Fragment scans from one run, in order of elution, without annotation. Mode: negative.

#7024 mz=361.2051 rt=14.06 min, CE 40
mz[70.7799]=87
mz[125.1868]=95
mz[129.3885]=98
mz[236.4979]=100

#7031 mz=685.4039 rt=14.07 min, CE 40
mz[74.0263]=15
mz[102.9691]=12
mz[126.8687]=13
mz[141.9968]=13
mz[254.8896]=13
mz[299.1457]=13
mz[363.1519]=18
mz[380.6556]=13
mz[381.1596]=100
mz[420.8185]=15
mz[625.3813]=43
mz[665.4681]=17

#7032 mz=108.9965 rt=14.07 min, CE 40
mz[60.9752]=5
mz[76.9703]=100
mz[90.9864]=6
mz[94.9810]=33
mz[103.9483]=4
mz[108.9966]=37

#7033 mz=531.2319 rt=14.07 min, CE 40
mz[73.0733]=49
mz[130.0047]=45
mz[164.1231]=62
mz[195.0880]=52
mz[250.9885]=50
mz[302.2887]=100

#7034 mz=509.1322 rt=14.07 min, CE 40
mz[116.9287]=100
mz[155.8221]=22
mz[172.9543]=18
mz[302.2872]=58
mz[329.6994]=19
mz[389.8649]=20

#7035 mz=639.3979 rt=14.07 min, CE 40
mz[51.0310]=11
mz[102.0185]=11
mz[224.9697]=12
mz[233.0115]=12
mz[305.6886]=13
mz[363.1498]=22
mz[379.1379]=17
mz[395.1747]=100
mz[639.3931]=40

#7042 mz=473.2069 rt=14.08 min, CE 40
mz[114.1184]=32
mz[168.9629]=32
mz[209.1604]=24
mz[250.1737]=22
mz[302.2875]=100
mz[350.3977]=24
mz[383.1586]=31
mz[461.1986]=24

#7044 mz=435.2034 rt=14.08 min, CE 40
mz[55.9560]=9
mz[65.0423]=10
mz[96.9603]=50
mz[233.9109]=16
mz[237.8696]=12
mz[271.2625]=11
mz[302.3013]=22
mz[353.2006]=100
mz[435.2029]=38

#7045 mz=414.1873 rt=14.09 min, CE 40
mz[99.9261]=6
mz[100.9259]=5
mz[135.8357]=4
mz[154.9482]=30
mz[155.9480]=12
mz[168.9635]=100
mz[169.9633]=54
mz[186.9747]=7
mz[302.2993]=7
mz[329.8219]=4
mz[382.1585]=7
mz[414.1842]=30

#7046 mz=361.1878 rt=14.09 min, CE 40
mz[57.8993]=80
mz[72.0391]=100
mz[106.8881]=83
mz[265.7038]=92

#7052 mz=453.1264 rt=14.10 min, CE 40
mz[59.0139]=9
mz[99.9261]=3
mz[100.9341]=4
mz[115.9210]=65
mz[116.9288]=100
mz[180.8908]=70
mz[302.2938]=3
mz[373.1686]=6
mz[453.1247]=6

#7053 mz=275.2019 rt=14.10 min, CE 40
mz[56.9932]=2
mz[79.9576]=74
mz[80.9653]=14
mz[119.9889]=7
mz[129.0216]=4
mz[130.0173]=15
mz[131.0139]=8
mz[142.9252]=9
mz[144.0332]=4
mz[145.0299]=4
mz[169.0040]=2
mz[197.0049]=2
mz[232.0472]=2
mz[242.8510]=3
mz[260.8631]=4
mz[275.2027]=100

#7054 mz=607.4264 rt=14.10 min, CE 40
mz[53.0685]=5
mz[59.0141]=100
mz[181.9126]=8
mz[302.2869]=16
mz[303.1812]=17
mz[542.6049]=6
mz[547.4034]=49

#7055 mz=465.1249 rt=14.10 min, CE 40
mz[51.0161]=9
mz[115.9211]=40
mz[116.9289]=86
mz[142.9256]=15
mz[233.9116]=10
mz[234.9197]=16
mz[247.9657]=9
mz[251.9233]=23
mz[292.2659]=13
mz[302.2783]=16
mz[302.7841]=10
mz[421.1196]=52
mz[465.1262]=100

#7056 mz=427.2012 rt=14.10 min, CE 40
mz[99.9259]=9
mz[154.9485]=11
mz[168.9635]=57
mz[182.9791]=100
mz[302.3020]=18
mz[363.1331]=10
mz[395.1747]=32
mz[427.2005]=35

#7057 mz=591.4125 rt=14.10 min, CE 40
mz[62.7939]=56
mz[171.8291]=60
mz[193.8788]=58
mz[269.2125]=100

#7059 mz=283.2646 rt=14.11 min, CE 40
mz[59.0138]=1
mz[283.2646]=100

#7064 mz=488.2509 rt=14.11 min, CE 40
mz[54.9181]=16
mz[130.0174]=47
mz[131.0138]=37
mz[144.9861]=18
mz[150.0461]=17
mz[166.1316]=22
mz[302.2704]=38
mz[302.3119]=49
mz[311.1665]=42
mz[357.2247]=28
mz[413.2840]=23
mz[444.2433]=36
mz[488.2480]=100

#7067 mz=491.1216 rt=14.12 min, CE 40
mz[79.9484]=18
mz[263.1638]=20
mz[302.2693]=44
mz[302.3096]=29
mz[321.9279]=32
mz[491.1225]=100

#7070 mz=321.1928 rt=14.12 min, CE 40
mz[74.9910]=4
mz[76.9703]=44
mz[78.9592]=1
mz[93.0017]=2
mz[94.9809]=9
mz[134.9941]=4
mz[136.9734]=3
mz[149.0100]=2
mz[150.9892]=8
mz[152.9685]=4
mz[287.1509]=6
mz[303.1821]=43
mz[304.1834]=2
mz[305.1615]=7
mz[321.1924]=100

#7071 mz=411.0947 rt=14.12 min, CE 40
mz[99.9260]=98
mz[115.9212]=5
mz[116.9631]=2
mz[149.1192]=2
mz[183.0123]=2
mz[184.0204]=2
mz[197.0283]=3
mz[218.9768]=14
mz[251.9727]=2
mz[302.2921]=4
mz[311.1699]=6
mz[325.1489]=3
mz[347.1327]=36
mz[411.0942]=100

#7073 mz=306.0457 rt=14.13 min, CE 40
mz[57.0386]=8
mz[63.9625]=19
mz[106.9689]=9
mz[130.0169]=19
mz[131.0138]=26
mz[174.0244]=94
mz[175.0206]=87
mz[208.8971]=15
mz[244.0270]=14
mz[245.0270]=13
mz[257.2873]=8
mz[262.0393]=12
mz[288.0345]=100
mz[289.0340]=10
mz[302.2749]=16
mz[302.3082]=14
mz[306.0432]=24

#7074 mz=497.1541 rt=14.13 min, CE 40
mz[81.8940]=6
mz[115.9210]=55
mz[116.9288]=100
mz[180.8908]=72
mz[188.8183]=5
mz[239.9048]=6
mz[243.8652]=11
mz[252.9832]=8
mz[297.9717]=5
mz[393.1416]=7
mz[410.1117]=5
mz[417.1922]=6
mz[437.1319]=47
mz[455.1454]=7
mz[497.1532]=10

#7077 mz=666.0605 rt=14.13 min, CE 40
mz[63.1399]=17
mz[68.2043]=17
mz[90.3362]=15
mz[90.5903]=15
mz[98.7934]=17
mz[134.5362]=17
mz[184.0406]=38
mz[473.8753]=18
mz[666.0582]=100

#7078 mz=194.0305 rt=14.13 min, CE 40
mz[52.8598]=85
mz[55.6831]=78
mz[59.1480]=92
mz[63.2689]=76
mz[63.5068]=77
mz[89.8677]=88
mz[104.3512]=86
mz[121.8921]=94
mz[139.3497]=87
mz[187.8644]=100

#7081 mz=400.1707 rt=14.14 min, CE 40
mz[81.9534]=2
mz[98.9561]=9
mz[154.9478]=100
mz[155.9475]=45
mz[156.9448]=2
mz[172.9584]=8
mz[173.9572]=3
mz[183.0124]=4
mz[302.2970]=3
mz[382.1600]=4
mz[400.1702]=16

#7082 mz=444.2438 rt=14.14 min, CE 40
mz[99.8637]=6
mz[101.1342]=7
mz[154.1129]=6
mz[302.2961]=16
mz[444.2451]=100

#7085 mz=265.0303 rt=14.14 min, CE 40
mz[96.9606]=18
mz[131.0144]=18
mz[133.0095]=100
mz[221.0241]=20
mz[247.0182]=7
mz[265.0316]=25

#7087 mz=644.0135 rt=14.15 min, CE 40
mz[72.9828]=37
mz[178.0992]=37
mz[203.9050]=41
mz[302.2965]=100
mz[318.0079]=40
mz[461.9734]=55
mz[644.0106]=53

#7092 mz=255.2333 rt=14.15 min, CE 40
mz[77.8715]=1
mz[255.2335]=100

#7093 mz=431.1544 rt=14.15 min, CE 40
mz[59.0138]=32
mz[116.9290]=100
mz[142.9254]=92
mz[160.9359]=96
mz[169.9950]=19
mz[302.2849]=34
mz[320.2970]=17
mz[387.1459]=39
mz[431.1543]=54

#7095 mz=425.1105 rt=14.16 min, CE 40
mz[63.9013]=4
mz[74.8794]=4
mz[99.9262]=74
mz[115.9213]=11
mz[183.0125]=9
mz[218.9757]=10
mz[248.7962]=4
mz[267.1092]=5
mz[302.2848]=10
mz[325.1842]=6
mz[331.3210]=5
mz[339.1636]=7
mz[361.1468]=31
mz[425.1103]=100

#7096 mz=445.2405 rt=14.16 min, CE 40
mz[66.9920]=6
mz[116.9286]=7
mz[142.9254]=6
mz[191.1627]=6
mz[302.2859]=18
mz[424.7940]=7
mz[445.2402]=100

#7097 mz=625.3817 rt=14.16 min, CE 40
mz[66.9444]=2
mz[76.8984]=3
mz[210.9571]=6
mz[212.9342]=3
mz[302.2888]=6
mz[312.2083]=3
mz[363.1497]=27
mz[365.1288]=7
mz[381.1597]=100
mz[381.2167]=3
mz[527.6541]=3
mz[625.3826]=17

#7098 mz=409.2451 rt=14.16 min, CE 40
mz[59.0140]=100
mz[130.8865]=15
mz[182.9973]=39
mz[240.9574]=15
mz[302.2971]=42
mz[362.3343]=17
mz[383.9021]=17

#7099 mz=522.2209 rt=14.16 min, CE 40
mz[51.0291]=24
mz[142.8472]=30
mz[205.7762]=25
mz[213.7778]=31
mz[302.2665]=51
mz[302.3036]=65
mz[504.2103]=100

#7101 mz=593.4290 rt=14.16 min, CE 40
mz[142.9242]=75
mz[298.8552]=100
mz[404.9727]=83
mz[508.8922]=97

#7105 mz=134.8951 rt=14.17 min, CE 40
mz[59.0714]=1
mz[99.9263]=5
mz[118.8999]=1
mz[120.9767]=2
mz[134.8950]=100

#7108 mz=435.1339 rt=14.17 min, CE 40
mz[101.1406]=17
mz[233.9130]=22
mz[235.8913]=21
mz[237.8714]=21
mz[280.9941]=16
mz[302.2972]=24
mz[374.7413]=22
mz[435.1325]=100

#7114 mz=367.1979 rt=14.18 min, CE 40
mz[73.0756]=39
mz[89.0161]=32
mz[91.0976]=38
mz[200.9322]=33
mz[223.7793]=35
mz[305.2855]=100
mz[343.1249]=32

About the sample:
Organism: Mus musculus
Acquired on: Thermo Q Exactive HF hybrid Orbitrap
Preparation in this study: Cortex ground in liquid nitrogen, extracted with 80% methanol, diluted to 53% methanol, centrifuged. Reversed-phase UHPLC (Hypersil GOLD aQ) on Q Exactive HF, positive and negative modes; Compound Discoverer 3.1.
Sample: strain: FVB129 (wild-type control for FMR1); material: anterior cingulate cortex; genotype: wild type; sample source: Anterior Cingulate Cortex; treatment: WT
Dataset: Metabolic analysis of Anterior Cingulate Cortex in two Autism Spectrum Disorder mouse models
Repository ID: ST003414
